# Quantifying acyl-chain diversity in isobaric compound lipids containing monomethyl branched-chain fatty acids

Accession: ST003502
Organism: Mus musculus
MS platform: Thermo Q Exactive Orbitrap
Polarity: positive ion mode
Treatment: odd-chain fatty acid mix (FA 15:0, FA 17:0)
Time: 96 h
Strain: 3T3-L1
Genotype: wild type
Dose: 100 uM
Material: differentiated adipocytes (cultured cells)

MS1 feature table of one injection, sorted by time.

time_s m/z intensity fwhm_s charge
1567 479.3918 2.8e6 14 1
1567 944.8631 2.5e6 8 1
1567 923.7457 1.3e6 8 1
1567 509.4566 1.0e6 8 -
1567 935.8269 6.0e5 6 -
1567 956.8616 5.6e5 7 -
1567 451.3605 5.5e5 10 -
1567 905.7544 1.1e6 6 1
1567 829.7253 6.5e5 9 -
1567 984.8939 5.3e5 9 1
1567 901.7631 4.7e5 7 -
1567 678.4780 4.4e5 7 -
1568 1766.5362 1.1e6 5 1
1568 651.5341 3.7e5 7 -
1569 917.8313 2.1e6 9 -
1569 853.7610 7.4e5 4 1
1569 970.8784 5.9e5 9 1
1569 265.2519 3.7e5 5 -
1570 897.7303 3.5e6 7 1
1570 1740.5235 3.1e6 5 1
1570 808.7376 2.0e6 4 -
1570 941.8345 9.2e5 18 1
1570 1736.5711 8.8e5 6 1
1570 261.1479 4.9e5 16 -
1570 452.3214 4.3e5 3 -
1571 846.7912 1.9e6 9 1
1571 860.7725 1.2e6 8 -
1571 589.5187 9.6e5 8 -
1571 819.7264 3.6e5 9 -
1571 750.5575 3.4e5 9 -
1572 859.7721 1.1e6 6 -
1573 1714.5079 3.0e6 7 1
1573 219.1988 7.4e5 9 -
1573 625.5183 6.9e5 9 -
1573 219.4496 4.4e5 7 -
1573 339.2889 4.4e5 13 -
1573 1709.5504 1.8e6 6 1
1573 876.6861 1.6e6 9 -
1573 562.5261 4.7e5 12 -
1574 808.7372 2.9e6 3 1
1574 794.7225 2.1e6 4 -
1574 806.7227 1.3e6 7 -
1574 807.7262 1.1e6 4 -
1574 547.5080 1.0e6 9 -
1574 861.7744 9.9e5 9 -
1574 804.7510 7.8e5 7 -
1574 793.7107 7.5e5 5 -
1574 564.5424 5.0e5 9 -
1574 565.5668 4.8e5 7 -
1575 1683.5369 3.2e6 7 1
1575 605.5484 2.1e6 11 1
1575 212.6949 1.3e6 9 -
1575 938.8161 1.3e6 8 1
1575 575.5389 7.1e5 11 -
1575 609.5230 5.7e5 5 -
1575 599.5029 4.8e5 15 -
1575 212.8227 4.2e5 4 -
1576 851.8564 3.1e6 9 -
1576 591.5340 2.8e6 10 1
1576 833.7592 1.3e6 7 -
1576 866.7659 9.8e5 3 -
1576 212.9458 7.0e5 9 -
1577 850.9186 2.0e6 6 1
1577 803.7483 1.0e6 12 -
1577 887.7446 1.0e6 5 1
1577 865.7620 8.0e5 7 -
1577 664.4573 5.1e5 5 -
1578 537.5232 2.8e6 9 1
1578 852.8764 1.5e6 9 -
1579 579.5335 3.8e6 10 1
1579 1657.5221 2.6e6 5 1
1579 894.7953 9.6e5 12 1
1580 1631.5068 2.3e6 7 1
1580 855.8035 1.4e6 12 -
1580 911.8734 1.0e6 8 -
1580 206.1911 9.0e5 8 -
1581 565.5185 3.5e6 9 1
1581 537.4876 3.4e6 8 1
1581 859.7937 1.1e6 24 -
1581 561.4874 5.0e5 5 -
1581 206.4419 4.7e5 7 -
1582 1664.4831 2.8e6 8 1
1582 926.8153 8.7e5 8 -
1582 823.7935 4.4e5 8 -
1582 833.7415 4.2e5 16 -
1583 575.5027 3.2e6 16 1
1583 536.4756 6.0e5 10 -
1583 893.7572 4.1e5 4 -
1583 266.2837 3.7e5 11 -
1584 845.6984 2.7e6 9 1
1584 777.7325 2.4e6 10 1
1585 882.7560 2.1e6 9 1
1585 858.7896 1.6e6 27 -
1585 870.7943 1.4e6 7 1
1585 535.4732 1.3e6 9 -
1585 799.7146 1.3e6 9 1
1585 832.7354 8.1e5 10 -
1585 897.7300 6.5e5 8 -
1585 797.7723 5.7e5 9 -
1585 897.8106 4.9e5 11 -
1585 1606.4504 4.8e5 4 1
1585 547.4717 4.7e5 7 1
1586 751.7171 1.4e6 8 1
1587 495.4766 3.7e6 7 1
1587 240.2682 1.7e6 9 1
1587 933.7883 6.9e5 6 1
1587 509.4570 5.3e5 8 1
1587 848.8043 3.8e5 6 -
1588 773.6985 7.3e5 6 1
1588 551.5371 5.9e5 4 1
1588 966.8450 5.4e5 9 -
1588 973.8977 5.1e5 15 -
1588 1072.9483 3.9e5 7 1
1588 587.5029 3.5e5 7 -
1589 921.7877 1.7e6 8 1
1589 944.8609 1.0e6 11 1
1589 915.7761 8.5e5 8 1
1589 811.7150 7.9e5 8 1
1589 1702.5072 3.7e5 5 1
1590 780.7433 3.5e6 6 1
1590 523.4726 3.4e6 11 1
1590 413.2656 1.7e6 12 -
1590 844.7771 9.5e5 9 1
1590 958.8790 6.6e5 14 1
1590 908.7714 5.8e5 13 -
1590 1000.9258 4.7e5 9 1
1590 938.8515 3.9e5 6 -
1591 940.8309 2.5e6 9 1
1591 843.7400 1.3e6 9 -
1591 986.9099 8.5e5 11 1
1591 617.5498 6.7e5 9 -
1591 919.7733 5.3e5 7 1
1592 812.7594 4.5e5 13 -
1593 834.7534 3.5e6 9 -
1593 537.5232 3.1e6 7 -
1593 911.7476 2.4e6 6 1
1593 603.5339 2.0e6 8 1
1593 796.7368 1.7e6 8 -
1593 589.5544 1.5e6 10 1
1593 1768.5553 1.3e6 5 1
1593 868.7801 1.3e6 8 -
1593 625.5186 5.2e5 9 -
1593 913.8350 4.8e5 11 -
1593 953.7284 4.8e5 7 -
1593 732.5530 4.7e5 5 1
1593 618.5534 3.5e5 9 -
1594 922.8219 2.0e6 10 1
1594 809.7412 1.8e6 6 -
1594 954.8450 1.7e6 9 1
1594 889.7619 1.7e6 7 -
1594 806.7222 1.4e6 7 -
1594 818.7231 1.3e6 9 -
1594 792.7059 1.2e6 6 -
1594 611.5390 8.5e5 7 1
1594 760.5840 7.8e5 5 -
1594 843.7792 3.8e5 8 -
1596 1742.5396 1.4e6 7 1
1597 865.8742 1.4e6 8 -
1597 952.8316 8.7e5 5 1
1597 936.8375 4.8e5 10 1
1597 369.3507 3.8e5 9 -
1598 885.7300 3.1e6 9 1
1598 605.5499 1.8e6 9 1
1598 862.8209 8.6e5 16 -
1598 216.1988 6.0e5 9 -
1598 1687.5182 5.5e5 5 -
1598 575.5387 5.2e5 11 -
1598 819.7705 5.1e5 9 -
1599 839.7461 1.5e6 4 1
1599 1711.5692 8.0e5 7 1
1599 565.5439 6.6e5 11 -
1599 902.7663 5.2e5 9 -
1600 929.8344 3.7e6 8 -
1600 846.7535 3.7e6 4 1
1600 806.7231 3.3e6 5 -
1600 810.7513 3.3e6 6 -
1600 818.7232 2.5e6 4 1
1600 796.7371 2.5e6 5 1
1600 874.7824 2.4e6 6 1
1600 792.7064 2.1e6 3 1
1600 860.7693 1.7e6 4 -
1600 780.7078 1.4e6 6 1
1600 663.4530 1.4e6 3 1
1600 551.5381 1.2e6 7 1
1600 888.7992 1.2e6 7 -
1600 782.7212 9.5e5 6 -
1601 817.7639 2.4e6 10 1
1601 904.8693 8.4e5 8 1
1602 593.5449 9.5e5 15 1
1602 901.7610 8.2e5 7 -
1602 951.9057 6.8e5 9 -
1602 869.8216 6.7e5 9 -
1602 918.8853 5.9e5 8 1
1602 1060.9462 4.1e5 14 -
1603 589.5185 1.1e6 16 1
1603 1685.5524 6.0e5 7 1
1603 863.8257 4.6e5 16 -
1604 1690.5081 2.7e6 7 1
1604 1660.5064 7.1e5 7 1
1604 1100.9784 3.5e5 32 -
1604 579.5343 2.5e6 10 1
1604 872.8046 1.9e6 10 1
1604 1659.5362 6.3e5 5 -
1604 907.7725 6.0e5 9 -
1604 209.6950 4.7e5 8 -
1605 1664.4922 2.4e6 7 1
1606 859.7146 2.9e6 9 1
1606 878.8530 2.1e6 8 1
1606 1634.4816 1.1e6 7 1
1607 521.4923 6.9e5 9 1
1608 850.8215 1.1e6 9 1
1608 892.8690 1.0e6 9 1
1608 627.5340 4.0e5 8 -
1609 837.8085 1.4e6 14 -
1610 535.4734 5.0e5 8 -
1610 812.7930 3.8e5 11 -
1610 523.4728 2.9e6 8 1
1610 942.8472 2.0e6 9 1
1610 852.8366 1.0e6 7 1
1610 825.7300 8.7e5 8 1
1610 601.5186 5.7e5 7 1
1610 896.7702 5.5e5 7 -
1610 829.7034 4.8e5 8 -
1610 1608.4659 4.2e5 4 1
1611 765.7324 3.6e6 7 1
1611 787.7143 2.7e6 7 1
1611 935.8034 1.8e6 9 1
1611 858.7917 1.6e6 7 1
1611 958.8753 9.0e5 11 1
1611 824.8056 8.1e5 6 1
1611 1074.9633 5.5e5 21 1
1611 1014.9419 3.9e5 9 1
1611 875.7869 3.5e5 15 -
1612 924.8375 1.7e6 9 1
1612 866.8524 7.0e5 6 1
1612 495.4767 4.0e5 7 -
1613 956.8633 1.5e6 31 1
1613 240.2682 9.8e5 12 1
1613 1000.9252 5.3e5 9 1
1614 413.2657 3.0e6 12 1
1614 955.8513 8.0e5 9 -
1614 799.7145 5.7e5 6 1
1614 839.7490 3.8e5 3 -
1615 928.8318 3.4e6 8 1
1615 631.5654 4.0e5 8 1
1616 862.7821 1.8e6 7 -
1616 925.7619 1.6e6 9 1
1616 857.7559 5.4e5 9 -
1616 888.7996 3.8e5 10 1
1616 960.8947 3.6e6 9 1
1616 988.9260 3.1e6 9 1
1616 946.8785 2.7e6 9 1
1616 882.7967 4.3e5 4 -
1617 1796.5848 5.9e5 6 1
1618 551.5396 1.2e6 9 1
1618 904.9062 9.1e5 5 1
1618 903.7779 8.1e5 6 -
1619 936.8379 9.8e5 8 -
1619 937.8422 9.6e5 9 -
1619 1770.5706 9.0e5 7 1
1620 575.5392 1.9e6 9 1
1620 589.5548 1.1e6 7 1
1620 951.7583 4.2e5 10 -
1621 878.8884 1.3e6 10 1
1621 878.6770 6.1e5 8 -
1622 1744.5553 2.8e6 7 1
1622 853.7633 9.9e5 7 1
1622 876.8383 5.5e5 12 1
1622 918.8848 5.2e5 5 -
1622 899.7458 2.9e6 9 1
1622 591.5343 2.2e6 8 1
1622 1739.5998 6.8e5 6 1
1622 941.7290 5.9e5 10 1
1622 219.7028 4.0e5 9 -
1622 914.8457 3.5e5 10 -
1623 831.7790 1.5e6 10 1
1624 565.5515 5.8e5 10 1
1624 915.7750 5.1e5 9 1
1625 603.5342 1.8e6 16 1
1625 865.7617 3.5e5 16 -
1626 820.7383 3.9e6 3 1
1626 808.7382 2.6e6 3 1
1626 834.7536 2.5e6 3 1
1626 849.7729 2.4e6 5 -
1626 862.7807 2.0e6 6 -
1626 794.7223 1.9e6 3 1
1626 846.7553 1.6e6 3 1
1626 806.7230 1.4e6 3 1
1626 810.7516 1.4e6 3 -
1626 818.7233 1.2e6 3 -
1626 874.7838 1.1e6 4 1
1626 796.7373 1.0e6 3 -
1626 832.7394 8.7e5 6 1
1626 792.7065 7.9e5 3 -
1626 780.7064 5.3e5 5 -
1626 1688.5263 4.2e5 3 1
1626 760.5847 4.2e5 7 -
1627 577.5531 1.7e6 11 1
1627 869.7948 3.8e5 9 1
1628 886.8210 2.7e6 10 1
1628 565.5187 2.7e6 8 1
1628 916.8312 2.6e6 8 1
1628 1718.5399 1.8e6 5 1
1628 892.8693 1.3e6 10 -
1628 982.8771 3.6e5 28 -
1629 873.7301 2.3e6 9 1
1629 1692.5238 1.9e6 6 1
1629 1662.5135 6.5e5 8 1
1629 575.5030 5.3e5 16 -
1629 1687.5652 4.9e5 4 -
1629 593.5494 5.1e5 10 -
1630 827.7457 2.9e6 11 1
1630 563.5042 2.1e6 11 1
1630 893.8725 7.5e5 9 -
1630 925.7433 4.2e5 5 -
1631 535.5080 2.0e6 11 1
1631 851.8255 8.8e5 13 -
1631 906.8851 6.5e5 9 1
1631 875.7362 4.4e5 9 -
1632 521.4927 6.7e5 10 1
1633 839.7467 1.1e6 8 1
1634 1636.4953 3.8e5 5 1
1635 549.4893 1.4e6 11 1
1635 970.8777 4.4e5 31 -
1635 972.8910 3.6e5 14 1
1635 537.4902 3.2e6 9 1
1635 866.8534 2.0e6 6 1
1635 509.4924 1.6e6 8 1
1635 825.8062 1.5e6 13 1
1635 838.8209 1.3e6 7 1
1635 872.8082 8.0e5 8 1
1635 817.7048 6.7e5 7 -
1636 880.8687 1.4e6 7 1
1636 938.8532 1.1e6 9 1
1636 949.8197 5.8e5 10 1
1636 495.4766 3.7e5 9 1
1636 1062.9634 3.6e5 23 1
1637 240.2683 1.4e6 13 1
1637 900.8374 1.3e6 10 1
1638 946.8733 2.2e6 12 1
1638 974.9102 9.6e5 10 1
1638 1002.9421 8.8e5 8 1
1638 939.7781 5.9e5 9 1
1639 867.8196 3.6e6 14 1
1639 923.8033 2.8e6 9 1
1639 888.8380 2.8e6 9 1
1639 988.9261 1.2e6 10 1
1639 871.7712 4.4e5 8 1
1639 893.7937 4.0e5 4 1
1640 813.7300 1.2e6 7 1
1640 960.8938 7.3e5 10 1
1640 1088.9785 4.0e5 26 -
1641 876.7990 1.6e6 8 -
1641 835.7569 9.8e5 6 -
1641 806.7227 9.3e5 7 -
1641 832.7394 3.7e5 7 -
1641 971.8811 3.5e5 24 -
1642 917.7930 7.5e5 7 -
1644 890.8539 1.2e6 13 1
1644 932.9007 7.8e5 10 1
1644 904.8695 5.6e5 9 1
1644 946.9172 4.7e5 10 1
1645 867.7775 2.7e6 10 1
1645 845.7955 2.0e6 9 1
1645 605.5501 1.3e6 9 1
1645 1772.5878 5.8e5 7 1
1646 962.9105 3.9e6 9 1
1646 921.8642 3.6e6 10 -
1646 794.7229 3.3e6 3 1
1646 948.8939 3.1e6 9 1
1646 904.8307 3.0e6 3 1
1646 890.8164 3.0e6 4 1
1646 846.7541 2.8e6 3 1
1646 934.8777 2.6e6 8 1
1646 796.7373 2.4e6 3 1
1646 874.7849 2.3e6 3 1
1646 806.7231 2.3e6 3 1
1646 818.7235 1.8e6 3 1
1646 860.7699 1.5e6 3 1
1646 792.7072 1.5e6 3 1
1646 832.7389 1.4e6 3 1
1646 902.8147 1.4e6 6 1
1646 782.7226 9.9e5 3 1
1646 549.4886 9.6e5 3 -
1646 760.5840 8.6e5 5 1
1646 780.7082 8.3e5 3 1
1646 592.5374 7.7e5 17 -
1646 889.8031 7.2e5 5 -
1646 732.5524 6.8e5 6 1
1646 746.5687 5.7e5 4 -
1646 766.6910 5.0e5 4 1
1646 893.7440 4.8e5 8 -
1646 855.7405 4.7e5 5 1
1646 827.7087 4.3e5 5 1
1646 561.5239 4.3e5 7 -
1646 916.8300 4.1e5 9 -
1646 790.6921 4.0e5 4 -
1646 768.7057 4.0e5 4 -
1647 976.9263 2.9e6 10 1
1647 913.7629 1.6e6 9 1
